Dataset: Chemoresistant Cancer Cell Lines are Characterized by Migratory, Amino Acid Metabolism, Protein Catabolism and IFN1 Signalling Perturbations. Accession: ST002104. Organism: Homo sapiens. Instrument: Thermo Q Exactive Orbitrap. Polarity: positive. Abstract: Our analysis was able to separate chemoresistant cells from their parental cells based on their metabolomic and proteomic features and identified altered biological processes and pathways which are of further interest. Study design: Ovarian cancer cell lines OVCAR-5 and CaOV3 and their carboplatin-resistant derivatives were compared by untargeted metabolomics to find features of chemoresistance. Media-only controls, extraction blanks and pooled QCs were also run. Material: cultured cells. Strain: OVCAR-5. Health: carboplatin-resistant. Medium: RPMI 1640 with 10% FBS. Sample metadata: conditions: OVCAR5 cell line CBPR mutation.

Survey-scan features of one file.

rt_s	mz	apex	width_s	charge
194	336.327	3.7e6	26	-
195	338.342	8.8e7	33	-
195	512.416	7.5e6	22	1
195	556.442	7.1e6	17	1
195	444.332	6.9e6	24	1
195	782.567	6.0e6	25	-
195	756.552	5.1e6	22	-
195	577.414	4.0e6	18	-
196	600.468	6.6e6	20	1
196	706.535	5.2e6	29	-
197	758.568	8.5e7	32	1
197	732.553	6.8e7	32	1
197	714.605	4.0e7	52	1
197	784.584	1.8e7	29	1
197	488.359	9.7e6	19	1
198	786.600	1.1e8	44	1
198	760.583	7.5e7	52	1
198	376.342	3.7e7	26	1
198	339.345	2.2e7	25	-
198	359.315	1.3e7	35	1
198	718.577	1.3e7	42	-
198	704.521	1.3e7	24	-
198	468.390	6.9e6	19	-
198	87.400	6.0e6	49	-
198	424.363	6.0e6	24	1
198	768.593	5.3e6	13	-
198	794.606	5.2e6	23	-
198	789.614	4.4e6	49	-
199	376.259	1.7e7	30	-
199	713.608	9.5e6	52	-
199	744.596	7.5e6	34	1
199	772.581	5.9e6	23	1
200	401.342	7.1e6	24	1
200	380.337	4.9e6	25	1
201	705.524	5.2e6	25	-
201	788.608	1.8e7	51	-
201	770.607	4.8e6	32	1
202	393.286	8.8e7	27	1
202	279.159	1.3e7	23	-
202	390.321	9.3e6	26	-
202	772.621	4.4e6	47	1
202	400.306	4.2e6	22	-
203	348.311	2.4e7	30	1
203	331.284	1.5e7	38	-
204	687.577	1.5e7	46	1
204	762.591	8.7e6	52	-
204	719.579	6.0e6	43	-
206	404.337	2.0e7	14	1
207	387.310	1.9e8	14	1
207	686.574	3.7e7	46	-
208	369.300	1.4e7	34	1
208	685.577	8.8e6	48	-
208	701.558	5.5e6	39	-
208	377.263	4.6e6	26	-
209	746.611	1.2e7	53	1
209	703.574	8.3e6	50	1
210	409.292	7.0e6	14	1
210	264.253	4.6e6	21	-
211	290.142	6.1e6	10	1
218	367.132	1.9e7	11	1
222	522.356	4.7e6	32	-
225	381.297	7.2e6	50	1
227	186.113	5.6e6	11	-
227	228.196	4.6e6	18	-
228	207.159	1.1e8	10	1
228	224.186	8.4e7	10	1
228	353.266	6.2e6	49	1
228	151.097	5.5e6	11	-
231	335.106	7.9e7	13	1
231	352.132	3.3e7	12	1
231	160.043	2.5e7	13	1
231	357.088	6.3e6	13	-
233	176.071	8.7e6	13	1
236	496.340	5.6e6	47	-
237	172.097	1.6e7	9	1
237	340.761	1.2e7	33	1
237	680.517	5.3e6	22	-
237	482.360	4.5e6	46	-
238	212.095	1.1e7	26	1
245	558.454	5.1e7	29	-
245	557.457	1.3e7	19	-
246	309.127	1.1e8	17	1
246	244.191	7.2e6	12	1
246	226.180	4.0e6	12	-
248	410.326	1.1e7	24	1
250	430.334	4.3e6	9	1
251	185.154	1.1e7	17	-
251	220.191	6.6e6	13	1
251	167.143	6.2e6	17	1
251	203.164	5.2e6	16	1
252	680.520	6.0e6	33	-
253	586.485	3.7e7	30	1
253	559.457	1.6e7	29	1
253	585.489	9.5e6	29	-
264	259.220	5.5e6	14	-
274	244.201	3.9e7	5	-
274	281.095	2.9e7	5	1
275	352.132	3.8e7	5	1
275	180.102	3.4e7	13	1
275	599.402	2.9e7	5	1
275	204.123	9.8e6	5	1
275	240.123	8.2e6	4	-
275	616.428	6.8e6	3	1
275	256.176	6.7e6	4	-
275	239.149	6.2e6	4	-
275	176.074	4.9e6	5	-
275	372.249	4.9e6	4	-
275	325.122	4.5e6	5	-
275	202.086	4.3e6	4	-
275	201.112	3.9e6	4	-
276	236.186	8.1e6	4	-
276	300.203	7.6e6	5	2
276	219.159	5.1e6	4	-
276	425.137	5.0e6	5	-
276	252.144	4.5e6	4	-
276	183.138	3.7e6	4	-
277	194.081	2.6e7	8	1
277	456.126	1.6e7	8	1
277	195.123	6.2e6	5	-
277	227.175	1.3e8	8	1
278	462.349	4.6e6	11	2
282	381.297	4.7e6	27	-
288	373.233	1.2e8	24	1
288	212.095	7.4e7	60	1
288	171.113	7.5e6	66	-
289	349.264	7.0e6	25	2
303	234.077	6.8e6	91	-
312	220.191	7.2e6	56	-
317	121.966	5.7e6	87	-
317	167.143	4.9e6	53	1
317	203.164	4.8e6	56	1
329	325.849	6.1e6	118	-
334	144.987	8.1e6	59	-
334	145.979	4.5e6	115	-
335	103.955	2.8e7	118	-
338	283.818	5.7e6	123	-
338	144.982	5.7e8	120	1
338	233.915	1.4e8	132	-
338	235.913	1.2e8	128	-
338	324.845	8.5e7	132	-
338	326.844	4.0e7	127	-
338	237.911	2.9e7	128	-
338	192.888	8.6e6	127	-
339	105.954	1.3e7	115	1
341	328.842	6.3e6	118	-
343	144.960	3.7e6	11	-
346	195.123	4.3e6	5	-
347	114.092	4.6e7	25	1
347	227.175	4.1e7	8	1
347	194.081	3.9e7	6	1
347	160.076	1.2e7	46	-
347	118.086	5.8e6	111	-
348	144.970	4.1e6	107	-
350	174.076	5.4e6	23	-
354	234.919	8.0e6	121	-
354	194.886	7.8e6	121	-
355	236.917	6.5e6	129	-
368	144.987	7.3e6	20	-
371	322.847	6.4e7	127	1
371	246.170	5.0e6	47	-
383	353.116	9.0e6	43	-
390	413.778	3.6e7	106	1
391	411.780	2.2e7	100	1
391	281.820	3.9e6	113	-
403	500.713	6.6e6	54	-
403	595.640	3.9e6	45	1
407	417.775	7.3e6	105	-
408	502.711	1.5e7	55	-
408	591.644	5.7e6	52	1
409	504.709	1.4e7	54	1
414	453.344	2.7e8	16	1
414	340.259	2.1e8	25	2
414	244.201	8.3e6	8	-
414	701.493	6.6e6	13	1
414	475.326	4.5e6	16	1
415	679.511	1.3e8	16	1
415	470.370	8.2e7	16	1
415	696.537	2.7e7	16	-
415	453.845	1.2e7	14	1
416	281.095	1.4e7	5	1
417	227.175	3.8e8	8	1
417	352.132	2.2e7	5	1
417	455.349	1.1e7	16	-
418	697.541	1.1e7	16	-
418	151.097	6.7e6	5	-
418	190.052	4.3e6	6	-
418	472.376	3.6e6	16	-
419	355.063	1.2e8	5	1
419	194.081	7.8e7	5	1
419	491.171	1.4e7	4	-
419	652.152	8.2e6	4	1
419	181.108	7.8e6	5	-
419	524.265	6.6e6	4	-
419	279.091	6.5e6	5	1
419	515.169	4.3e6	4	-
419	211.108	3.9e6	5	-
419	252.144	3.8e6	3	-
420	298.097	5.5e8	5	1
420	123.055	4.4e8	5	1
420	176.038	3.5e7	19	1
